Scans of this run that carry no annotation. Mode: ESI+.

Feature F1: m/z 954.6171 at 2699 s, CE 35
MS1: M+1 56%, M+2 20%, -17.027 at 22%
{"mz_values": [444.241,595.556,613.414,627.771,657.138,658.694,659.823,683.321,698.178,703.490,742.586,757.456,770.392,807.357,813.639,842.510,935.380,936.143], "intensity_values": [7,15,100,5,5,7,10,4,5,10,9,8,9,6,5,16,9,17]}

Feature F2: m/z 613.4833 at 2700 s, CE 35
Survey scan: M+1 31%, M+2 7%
{"mz_values": [199.248,241.292,259.318,299.318,333.278,335.281,337.340,448.336,489.428,491.475,503.456,521.374,529.465,539.343,543.469,557.391,577.426,595.517], "intensity_values": [7,7,6,7,7,12,8,14,10,6,21,45,8,24,9,15,11,100]}

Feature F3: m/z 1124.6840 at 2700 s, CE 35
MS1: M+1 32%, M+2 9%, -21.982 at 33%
{"mz_values": [994.604,995.592,1038.567,1065.641,1066.611,1095.665,1096.765,1105.635,1106.622], "intensity_values": [7,5,3,89,100,3,3,21,26]}

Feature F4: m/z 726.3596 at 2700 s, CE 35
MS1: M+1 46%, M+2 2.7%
{"mz_values": [289.031,316.149,329.194,371.335,443.466,444.997,585.384,589.483,608.062,609.395,612.824,613.532,614.614,627.431,628.779,690.377,707.470,708.396], "intensity_values": [12,15,7,7,13,10,9,6,15,40,22,100,11,65,8,7,41,11]}

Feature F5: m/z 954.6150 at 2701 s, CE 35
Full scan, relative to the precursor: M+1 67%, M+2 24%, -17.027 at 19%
{"mz_values": [335.413,337.389,431.338,595.504,613.440,629.728,646.151,699.927,716.616,791.982,807.190,837.548,879.195,918.329,925.791,935.806,936.620,937.721], "intensity_values": [16,5,7,15,100,6,4,4,5,4,11,8,4,5,4,8,28,14]}

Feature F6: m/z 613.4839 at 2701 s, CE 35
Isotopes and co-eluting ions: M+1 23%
{"mz_values": [335.275,401.183,448.210,451.265,475.366,489.375,503.510,515.413,517.443,521.468,529.448,531.246,539.399,543.314,557.573,567.405,577.565,595.522], "intensity_values": [11,7,10,6,9,12,22,6,7,52,11,6,26,7,12,6,8,100]}

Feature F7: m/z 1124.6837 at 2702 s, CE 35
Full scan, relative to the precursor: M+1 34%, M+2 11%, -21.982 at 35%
{"mz_values": [994.609,995.688,1038.672,1065.671,1066.602,1095.643,1105.700,1106.734], "intensity_values": [7,7,4,86,100,3,18,25]}

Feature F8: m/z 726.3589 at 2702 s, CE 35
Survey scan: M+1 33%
{"mz_values": [261.315,286.270,322.936,347.348,444.353,445.099,515.588,585.781,608.370,609.267,610.590,613.309,614.582,627.381,628.462,702.633,707.214,708.347], "intensity_values": [4,8,5,7,6,4,5,4,11,9,4,100,4,40,14,8,35,5]}

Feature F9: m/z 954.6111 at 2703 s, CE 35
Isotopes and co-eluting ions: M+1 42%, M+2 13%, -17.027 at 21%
{"mz_values": [303.139,431.221,489.437,503.537,516.449,586.598,595.478,613.352,660.697,673.154,686.105,807.369,825.212,873.312,902.280,903.728,935.997,937.773], "intensity_values": [11,8,10,8,8,16,40,100,7,8,20,19,11,9,10,9,17,10]}

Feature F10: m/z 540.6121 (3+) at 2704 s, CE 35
{"mz_values": [178.375,193.129,232.070,249.568,257.192,263.464,311.530,327.345,361.240,367.379,440.843,482.950,494.400,504.269,509.153,513.360,522.651,728.890], "intensity_values": [12,13,13,12,13,13,35,30,20,19,100,47,16,13,15,46,20,42]}

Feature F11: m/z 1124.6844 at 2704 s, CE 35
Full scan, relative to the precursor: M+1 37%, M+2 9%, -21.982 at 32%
{"mz_values": [994.587,995.625,1038.638,1065.656,1066.661,1096.658,1105.676,1106.666], "intensity_values": [6,9,4,77,100,4,18,26]}

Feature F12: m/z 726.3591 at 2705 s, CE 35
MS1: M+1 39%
{"mz_values": [257.193,301.298,433.937,472.459,485.200,521.297,526.252,569.536,597.546,608.036,609.285,613.494,614.618,627.405,628.357,655.400,658.509,707.115], "intensity_values": [4,4,6,6,8,5,4,12,5,4,25,100,16,63,11,5,4,20]}

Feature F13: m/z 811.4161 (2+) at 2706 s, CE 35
{"mz_values": [666.173,666.914,680.183,680.915,722.705,723.589,728.053,736.827,788.505,793.591,794.373,1065.507,1066.480,1164.631,1165.590,1166.619,1221.579,1222.592], "intensity_values": [11,4,38,15,9,3,4,100,13,8,3,3,4,9,14,4,3,7]}

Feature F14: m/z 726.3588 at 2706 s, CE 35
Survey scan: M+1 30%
{"mz_values": [259.302,336.046,465.444,560.215,576.271,597.586,608.370,609.431,610.757,612.221,613.464,614.304,627.468,631.599,645.556,691.542,707.365,714.225], "intensity_values": [9,9,8,8,8,9,55,23,6,10,100,9,53,8,6,6,33,6]}

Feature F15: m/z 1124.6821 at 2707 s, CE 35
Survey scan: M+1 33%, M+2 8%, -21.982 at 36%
{"mz_values": [994.580,995.588,1037.609,1038.660,1065.650,1066.636,1096.703,1105.694,1106.678], "intensity_values": [6,7,4,4,100,93,3,22,24]}

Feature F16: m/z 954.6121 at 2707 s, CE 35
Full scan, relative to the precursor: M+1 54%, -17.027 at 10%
{"mz_values": [335.343,578.085,579.158,595.416,601.108,613.575,646.712,667.221,683.352,687.057,697.343,734.506,808.023,825.380,831.371,845.063,923.008,936.321], "intensity_values": [22,19,42,18,20,100,15,14,17,35,15,32,29,26,19,17,27,83]}

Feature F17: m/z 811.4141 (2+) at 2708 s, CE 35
{"mz_values": [665.783,666.437,680.159,681.001,722.431,723.112,736.660,737.477,788.532,793.162,793.986,1065.487,1066.505,1164.539,1165.563,1166.589,1221.542,1222.520], "intensity_values": [5,10,49,11,6,9,100,23,14,6,5,7,6,13,13,5,5,6]}

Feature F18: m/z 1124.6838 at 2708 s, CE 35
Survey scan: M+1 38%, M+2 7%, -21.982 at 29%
{"mz_values": [994.536,995.597,1038.728,1065.686,1066.652,1095.668,1096.657,1105.631,1106.639], "intensity_values": [8,6,4,94,100,3,4,21,25]}

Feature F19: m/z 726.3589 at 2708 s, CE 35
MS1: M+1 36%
{"mz_values": [283.059,346.387,372.143,381.928,416.180,483.320,548.545,585.395,595.281,609.415,613.385,614.211,622.715,627.423,628.619,666.114,707.620,708.595], "intensity_values": [9,7,7,6,8,6,8,13,12,28,100,30,7,78,29,6,11,23]}

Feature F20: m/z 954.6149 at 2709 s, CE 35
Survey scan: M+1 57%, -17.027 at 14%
{"mz_values": [487.662,519.404,521.689,528.318,543.301,595.289,613.571,620.514,694.980,732.174,774.829,792.576,825.057,842.315,853.523,935.726,936.521,937.682], "intensity_values": [20,9,17,12,11,15,100,15,8,12,8,10,20,18,10,37,50,9]}

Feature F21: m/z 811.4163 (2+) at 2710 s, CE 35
{"mz_values": [666.194,680.126,680.988,722.345,723.096,736.633,737.459,787.800,788.617,793.105,794.017,801.796,1065.451,1066.460,1164.574,1165.586,1221.521,1222.542], "intensity_values": [12,49,13,6,11,100,23,6,18,5,6,6,6,5,14,12,7,6]}

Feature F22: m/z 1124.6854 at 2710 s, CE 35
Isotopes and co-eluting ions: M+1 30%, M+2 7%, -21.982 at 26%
{"mz_values": [994.597,995.644,1037.604,1038.630,1065.667,1066.638,1095.622,1096.668,1105.666,1106.684], "intensity_values": [7,7,3,4,89,100,3,3,21,24]}

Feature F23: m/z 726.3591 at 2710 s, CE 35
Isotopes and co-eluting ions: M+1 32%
{"mz_values": [255.232,261.256,303.324,319.262,445.093,584.450,596.368,608.776,609.539,611.708,613.465,614.449,626.808,627.498,628.366,635.342,707.222,708.252], "intensity_values": [6,6,8,6,5,7,10,26,24,9,100,17,16,64,23,10,34,11]}

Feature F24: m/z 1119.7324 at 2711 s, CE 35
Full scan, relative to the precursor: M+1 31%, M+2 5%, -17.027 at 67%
{"mz_values": [602.481,624.240,677.381,782.441,876.348,877.426,878.663,910.484,925.739,948.390,962.188,986.691,990.145,994.766,1008.469,1020.510,1091.474,1092.729], "intensity_values": [22,26,22,36,23,27,29,26,21,30,23,28,21,53,44,23,100,33]}

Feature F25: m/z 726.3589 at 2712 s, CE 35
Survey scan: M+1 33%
{"mz_values": [333.249,350.182,443.265,517.281,534.034,551.327,571.564,585.403,595.691,596.768,608.443,609.493,613.433,614.548,627.456,628.341,695.090,707.274], "intensity_values": [6,10,7,7,7,14,7,14,7,8,15,42,100,10,67,23,12,16]}

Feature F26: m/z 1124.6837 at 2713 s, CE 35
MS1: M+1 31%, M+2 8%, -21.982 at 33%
{"mz_values": [994.607,995.600,1037.578,1038.613,1065.594,1066.633,1096.632,1105.629,1106.597], "intensity_values": [6,7,3,4,82,100,4,18,25]}

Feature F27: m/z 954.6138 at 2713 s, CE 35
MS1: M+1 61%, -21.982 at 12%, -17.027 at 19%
{"mz_values": [336.832,355.956,439.374,469.052,529.890,595.640,613.341,655.656,657.654,715.680,732.039,757.249,788.971,791.805,807.013,824.844,936.215,937.818], "intensity_values": [6,9,7,8,19,9,100,10,20,12,15,9,14,19,8,10,32,19]}

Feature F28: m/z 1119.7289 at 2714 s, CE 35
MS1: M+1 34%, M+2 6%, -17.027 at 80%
{"mz_values": [480.409,587.134,642.276,689.655,806.716,863.553,876.695,886.032,910.858,962.439,963.425,972.872,1008.366,1009.508,1074.551,1075.771,1091.604,1092.796], "intensity_values": [36,39,42,78,80,48,89,42,49,63,39,59,39,94,56,60,100,62]}

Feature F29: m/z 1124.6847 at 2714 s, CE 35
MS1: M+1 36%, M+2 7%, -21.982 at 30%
{"mz_values": [863.452,994.544,995.597,1037.685,1038.706,1065.676,1066.651,1095.695,1096.766,1105.648,1106.626], "intensity_values": [3,5,7,3,4,77,100,3,4,17,29]}

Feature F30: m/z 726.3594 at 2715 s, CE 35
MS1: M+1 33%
{"mz_values": [432.957,446.947,464.479,494.424,499.698,521.419,595.627,596.676,608.321,609.128,613.421,614.479,627.392,628.499,668.645,691.219,707.321,708.288], "intensity_values": [11,7,5,8,10,8,5,10,24,47,100,10,83,19,6,5,30,5]}

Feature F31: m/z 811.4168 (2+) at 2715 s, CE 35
{"mz_values": [666.168,679.847,680.530,722.709,728.061,736.408,737.093,788.130,788.879,793.674,801.729,1065.456,1066.587,1164.603,1165.603,1166.604,1221.580,1222.580], "intensity_values": [22,28,60,19,7,76,100,27,11,14,7,9,10,20,22,6,6,8]}

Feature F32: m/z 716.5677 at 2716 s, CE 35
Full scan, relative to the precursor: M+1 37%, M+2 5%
{"mz_values": [282.328,355.149,536.599,554.453,559.776,575.661,604.479,618.478,671.360,699.334], "intensity_values": [4,3,4,100,3,4,8,6,3,5]}

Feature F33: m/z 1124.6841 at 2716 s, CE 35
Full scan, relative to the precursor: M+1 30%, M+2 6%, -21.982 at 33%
{"mz_values": [994.623,995.644,1038.674,1065.648,1066.666,1096.715,1105.658,1106.632], "intensity_values": [4,7,4,46,100,4,10,29]}

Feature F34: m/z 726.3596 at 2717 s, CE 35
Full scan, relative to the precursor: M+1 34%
{"mz_values": [351.238,437.022,469.223,581.602,585.279,608.285,609.184,613.488,614.589,618.599,627.366,628.505,632.642,644.908,689.492,707.156,707.924,718.051], "intensity_values": [8,4,4,5,13,33,11,100,16,4,54,19,5,5,4,4,5,4]}

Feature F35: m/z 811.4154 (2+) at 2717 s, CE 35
{"mz_values": [666.443,680.138,681.042,722.688,723.403,736.676,737.447,788.217,788.999,793.227,793.833,801.699,1065.550,1066.523,1164.583,1165.584,1221.580,1222.605], "intensity_values": [12,42,10,11,4,100,20,18,4,6,4,4,6,4,10,13,4,5]}

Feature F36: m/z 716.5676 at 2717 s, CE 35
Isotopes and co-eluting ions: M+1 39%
{"mz_values": [536.475,554.531,604.357,618.488,670.534,698.413,699.296], "intensity_values": [12,100,8,12,6,7,5]}

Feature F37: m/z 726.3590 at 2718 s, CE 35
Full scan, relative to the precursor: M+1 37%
{"mz_values": [371.292,390.478,588.341,608.449,609.338,610.596,613.421,614.387,627.282,628.422,636.376,638.625,665.386,689.459,706.936,707.611,708.461,709.475], "intensity_values": [7,8,10,33,29,16,100,25,89,39,8,7,8,6,6,21,17,7]}

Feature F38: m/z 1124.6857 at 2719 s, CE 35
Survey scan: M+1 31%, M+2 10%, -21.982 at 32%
{"mz_values": [994.619,995.645,1037.633,1038.677,1065.695,1066.647,1095.647,1096.730,1105.704,1106.639], "intensity_values": [7,7,4,5,100,96,4,3,23,26]}

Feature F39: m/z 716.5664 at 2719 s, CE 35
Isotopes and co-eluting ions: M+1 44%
{"mz_values": [309.671,503.347,536.451,554.484,575.688,603.234,618.479,698.664], "intensity_values": [3,5,10,100,10,3,6,4]}

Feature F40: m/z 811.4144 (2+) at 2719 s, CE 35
{"mz_values": [665.814,666.579,680.119,681.139,722.436,723.219,727.622,736.576,737.409,788.135,793.234,802.081,1065.473,1066.519,1164.488,1165.528,1221.549,1222.583], "intensity_values": [5,8,52,10,8,7,5,100,19,19,5,5,5,4,17,10,5,5]}

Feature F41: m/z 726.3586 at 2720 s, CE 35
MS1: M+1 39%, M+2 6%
{"mz_values": [295.686,371.390,474.224,514.018,525.298,584.601,604.550,608.455,610.425,613.284,613.896,614.507,627.544,628.489,635.831,694.162,707.544,715.690], "intensity_values": [7,7,5,6,10,9,6,20,5,100,8,29,81,16,5,4,30,7]}

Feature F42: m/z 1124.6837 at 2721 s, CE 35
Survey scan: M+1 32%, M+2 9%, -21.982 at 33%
{"mz_values": [863.530,994.635,995.602,1037.632,1065.673,1066.647,1095.573,1096.637,1105.651,1106.605], "intensity_values": [3,5,6,3,88,100,3,3,17,26]}

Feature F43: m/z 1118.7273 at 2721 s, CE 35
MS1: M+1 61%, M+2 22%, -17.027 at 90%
{"mz_values": [477.274,544.818,586.474,670.599,706.695,736.534,775.806,779.466,880.612,881.714,895.462,962.741,989.375,1008.546,1020.228,1023.771,1075.695,1091.815], "intensity_values": [43,79,27,28,25,47,36,26,100,37,26,22,25,57,19,36,25,87]}

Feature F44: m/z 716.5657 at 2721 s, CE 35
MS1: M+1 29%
{"mz_values": [371.164,487.167,503.121,504.544,536.543,554.465,596.226,604.558,618.559,671.985,698.697], "intensity_values": [4,6,4,6,14,100,5,19,9,3,9]}

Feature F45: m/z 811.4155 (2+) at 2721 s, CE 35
{"mz_values": [666.101,680.157,680.961,722.411,723.319,727.669,736.354,737.022,788.181,789.009,793.338,801.647,1065.485,1066.470,1164.527,1165.618,1221.709,1222.624], "intensity_values": [11,56,14,8,12,6,52,100,21,9,14,7,7,9,18,17,7,6]}

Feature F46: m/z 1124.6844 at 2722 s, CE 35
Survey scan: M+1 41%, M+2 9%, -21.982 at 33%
{"mz_values": [994.548,995.574,1038.640,1065.656,1066.651,1096.718,1105.659,1106.633], "intensity_values": [5,7,4,57,100,4,12,28]}

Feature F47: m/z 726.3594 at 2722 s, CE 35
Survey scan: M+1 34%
{"mz_values": [315.281,435.109,469.295,473.427,518.865,564.324,609.453,611.098,613.348,614.459,626.876,627.716,628.585,629.767,631.478,679.899,707.249,708.412], "intensity_values": [7,6,6,4,7,4,16,5,100,12,13,54,10,9,6,5,31,20]}

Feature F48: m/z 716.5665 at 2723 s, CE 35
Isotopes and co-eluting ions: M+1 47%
{"mz_values": [354.882,370.880,429.135,437.459,503.296,536.562,554.468,575.254,581.717,604.139,618.367,698.464,699.278], "intensity_values": [6,3,4,5,9,16,100,6,4,13,7,3,6]}

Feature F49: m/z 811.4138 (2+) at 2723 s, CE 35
{"mz_values": [666.157,680.137,681.029,722.725,723.498,728.056,736.357,737.039,788.170,788.985,793.692,1065.516,1066.577,1164.591,1165.547,1166.665,1221.554,1222.605], "intensity_values": [16,60,9,17,6,9,56,100,26,7,8,9,7,16,17,5,7,8]}

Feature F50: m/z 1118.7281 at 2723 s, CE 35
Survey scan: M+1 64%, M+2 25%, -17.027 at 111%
{"mz_values": [501.391,649.009,654.602,667.353,782.455,802.481,876.255,895.392,927.328,962.585,1008.363,1013.783,1047.450,1060.384,1074.329,1075.710,1082.443,1100.767], "intensity_values": [16,7,36,78,41,47,24,70,10,28,79,37,36,24,46,100,15,41]}

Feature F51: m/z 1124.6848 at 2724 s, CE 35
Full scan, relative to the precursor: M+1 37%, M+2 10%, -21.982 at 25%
{"mz_values": [994.479,995.526,1038.695,1065.707,1066.654,1096.612,1105.583,1106.587], "intensity_values": [3,7,4,54,100,4,9,28]}

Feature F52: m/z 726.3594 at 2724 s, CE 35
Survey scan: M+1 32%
{"mz_values": [350.178,447.165,474.318,585.433,595.571,596.618,597.398,607.598,609.273,612.502,613.478,614.351,627.430,628.464,636.417,680.210,707.293,708.137], "intensity_values": [5,5,5,6,6,8,6,10,15,5,100,6,33,10,8,6,19,10]}

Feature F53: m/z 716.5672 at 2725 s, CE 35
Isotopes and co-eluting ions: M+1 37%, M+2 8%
{"mz_values": [445.049,536.573,554.396,618.446,637.701,689.507,698.619], "intensity_values": [3,12,100,7,6,6,9]}

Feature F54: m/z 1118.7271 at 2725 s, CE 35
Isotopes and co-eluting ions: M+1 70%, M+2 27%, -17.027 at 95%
{"mz_values": [588.278,605.234,610.492,650.730,706.549,766.936,782.733,828.618,851.320,875.557,916.562,974.357,1008.611,1020.259,1075.633,1091.667,1100.931,1101.742], "intensity_values": [100,58,22,31,23,71,71,28,97,36,79,52,19,60,76,45,50,92]}

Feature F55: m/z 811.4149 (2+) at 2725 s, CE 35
{"mz_values": [666.049,666.957,680.088,680.995,722.698,736.357,737.046,788.108,789.149,793.427,801.710,1065.509,1066.534,1164.502,1165.489,1166.490,1221.572,1222.666], "intensity_values": [15,5,68,13,18,62,100,22,8,15,7,8,6,22,17,6,7,8]}

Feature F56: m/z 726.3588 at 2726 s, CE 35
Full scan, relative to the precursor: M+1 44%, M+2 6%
{"mz_values": [256.165,317.355,333.133,371.223,487.381,570.931,584.634,585.559,608.409,609.342,611.665,613.415,614.402,627.454,628.429,629.059,655.488,707.616], "intensity_values": [5,5,6,6,4,5,5,6,17,29,4,100,10,61,13,8,4,18]}

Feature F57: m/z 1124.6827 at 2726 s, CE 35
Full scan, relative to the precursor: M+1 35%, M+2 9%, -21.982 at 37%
{"mz_values": [994.611,995.676,1037.595,1038.598,1065.646,1066.584,1095.657,1096.591,1105.632,1106.615], "intensity_values": [7,8,3,4,100,98,4,4,22,25]}

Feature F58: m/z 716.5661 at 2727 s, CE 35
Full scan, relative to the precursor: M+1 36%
{"mz_values": [281.024,371.025,429.141,459.991,513.037,531.301,536.758,554.366,604.396,618.152,698.486], "intensity_values": [3,4,6,4,3,3,6,100,8,5,5]}

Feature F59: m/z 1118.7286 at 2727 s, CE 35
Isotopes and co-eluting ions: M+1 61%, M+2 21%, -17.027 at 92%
{"mz_values": [485.302,503.483,553.271,644.867,647.504,654.115,705.642,722.819,795.521,855.448,884.627,900.550,904.441,915.592,948.481,1007.588,1090.641,1091.850], "intensity_values": [28,26,21,26,32,69,27,39,35,43,24,100,37,33,39,79,76,82]}

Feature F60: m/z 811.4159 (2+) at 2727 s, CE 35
{"mz_values": [666.023,666.856,680.084,681.042,722.645,728.021,736.619,737.454,788.141,788.905,793.089,801.674,994.501,1065.435,1164.583,1165.541,1221.590,1222.569], "intensity_values": [11,5,54,13,18,7,100,20,20,5,8,6,5,7,13,11,7,6]}

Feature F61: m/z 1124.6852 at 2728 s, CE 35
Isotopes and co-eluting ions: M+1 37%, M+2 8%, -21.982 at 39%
{"mz_values": [994.594,995.599,1037.600,1038.625,1065.689,1066.624,1096.663,1105.681,1106.662], "intensity_values": [8,7,4,4,100,90,4,22,22]}

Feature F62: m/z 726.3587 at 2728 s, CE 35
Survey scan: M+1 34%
{"mz_values": [313.361,317.301,319.278,324.001,412.992,571.518,585.003,595.757,608.317,609.299,613.410,614.598,627.341,628.449,631.470,681.759,707.164,708.123], "intensity_values": [5,4,7,4,6,5,4,5,10,9,100,17,34,15,4,8,10,20]}

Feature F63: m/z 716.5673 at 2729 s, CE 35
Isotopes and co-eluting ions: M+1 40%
{"mz_values": [429.036,444.966,536.539,554.338,555.173,558.296,575.386,604.512,618.533,645.476,698.120,698.839], "intensity_values": [4,3,11,100,4,3,6,9,10,4,4,6]}

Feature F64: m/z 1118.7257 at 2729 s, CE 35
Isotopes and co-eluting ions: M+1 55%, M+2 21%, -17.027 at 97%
{"mz_values": [469.171,602.483,648.291,671.343,782.267,863.670,893.063,895.682,910.783,936.088,962.397,980.296,1006.565,1008.745,1073.510,1075.752,1090.306,1091.629], "intensity_values": [23,21,20,16,17,20,24,59,22,18,22,19,21,100,19,28,34,21]}

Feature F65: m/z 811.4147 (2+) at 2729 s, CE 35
{"mz_values": [665.835,666.557,680.100,681.036,722.655,727.602,736.622,737.470,787.828,788.590,793.224,801.840,1065.625,1066.479,1164.540,1165.563,1221.517,1222.570], "intensity_values": [5,10,47,14,15,4,100,24,14,11,6,6,7,5,13,15,6,5]}

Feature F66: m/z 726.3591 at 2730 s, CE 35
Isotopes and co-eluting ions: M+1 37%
{"mz_values": [313.885,429.310,524.310,529.684,570.951,584.488,587.567,608.696,609.502,613.470,614.507,627.458,628.473,636.635,637.790,667.133,707.324,708.493], "intensity_values": [17,18,11,10,10,17,14,9,38,100,30,55,16,12,12,11,46,27]}

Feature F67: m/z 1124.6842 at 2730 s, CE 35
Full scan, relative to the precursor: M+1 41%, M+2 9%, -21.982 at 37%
{"mz_values": [994.562,995.578,1038.713,1065.653,1066.632,1096.620,1105.639,1106.599], "intensity_values": [5,7,4,59,100,3,14,24]}

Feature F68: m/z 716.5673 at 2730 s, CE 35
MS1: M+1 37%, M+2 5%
{"mz_values": [209.154,355.051,536.544,554.432,604.381], "intensity_values": [4,3,14,100,8]}

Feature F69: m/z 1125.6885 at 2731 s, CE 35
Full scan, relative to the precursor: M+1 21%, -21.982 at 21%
{"mz_values": [995.580,996.607,1039.629,1066.015,1066.814,1067.706,1097.774,1106.684,1107.665], "intensity_values": [5,7,5,9,58,100,4,12,27]}

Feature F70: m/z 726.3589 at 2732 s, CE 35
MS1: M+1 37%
{"mz_values": [241.134,334.131,335.329,341.242,427.475,516.890,545.268,597.343,608.008,609.029,613.502,614.675,627.408,628.491,639.133,645.618,669.773,707.444], "intensity_values": [7,9,7,7,6,7,7,7,14,27,100,11,98,20,9,10,6,15]}

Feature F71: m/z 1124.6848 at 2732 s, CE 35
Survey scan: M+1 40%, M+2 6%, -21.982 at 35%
{"mz_values": [994.605,995.674,1038.628,1065.693,1066.672,1096.736,1105.714,1106.669], "intensity_values": [5,6,4,61,100,4,13,26]}

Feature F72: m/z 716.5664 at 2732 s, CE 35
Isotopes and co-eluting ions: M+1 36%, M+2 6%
{"mz_values": [348.264,429.183,444.956,503.116,536.468,554.322,575.649,618.425,634.352,661.226,698.402,699.020], "intensity_values": [3,3,4,5,12,100,6,4,4,3,4,7]}

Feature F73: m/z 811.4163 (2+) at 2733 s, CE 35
{"mz_values": [666.185,679.865,680.478,681.420,722.699,727.833,736.343,736.945,737.990,788.252,789.210,793.551,1065.465,1066.516,1164.440,1165.494,1221.566,1222.539], "intensity_values": [15,20,43,4,14,4,36,100,6,22,5,9,5,8,12,20,6,7]}

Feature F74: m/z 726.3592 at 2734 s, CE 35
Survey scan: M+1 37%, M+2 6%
{"mz_values": [339.399,413.445,553.087,585.405,606.607,608.319,609.367,610.563,612.872,613.552,614.341,627.406,628.443,640.537,645.878,658.451,666.808,708.678], "intensity_values": [5,6,4,10,5,35,24,7,11,100,11,46,5,4,6,8,11,20]}

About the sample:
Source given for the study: Brassica oleracea var. capitata
Mass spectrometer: LTQ-FT (Thermo Fisher Scientific)
This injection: cultivar: Teruyoshi; tissue: leaf; organism: Brassica oleracea var. capitata
Title: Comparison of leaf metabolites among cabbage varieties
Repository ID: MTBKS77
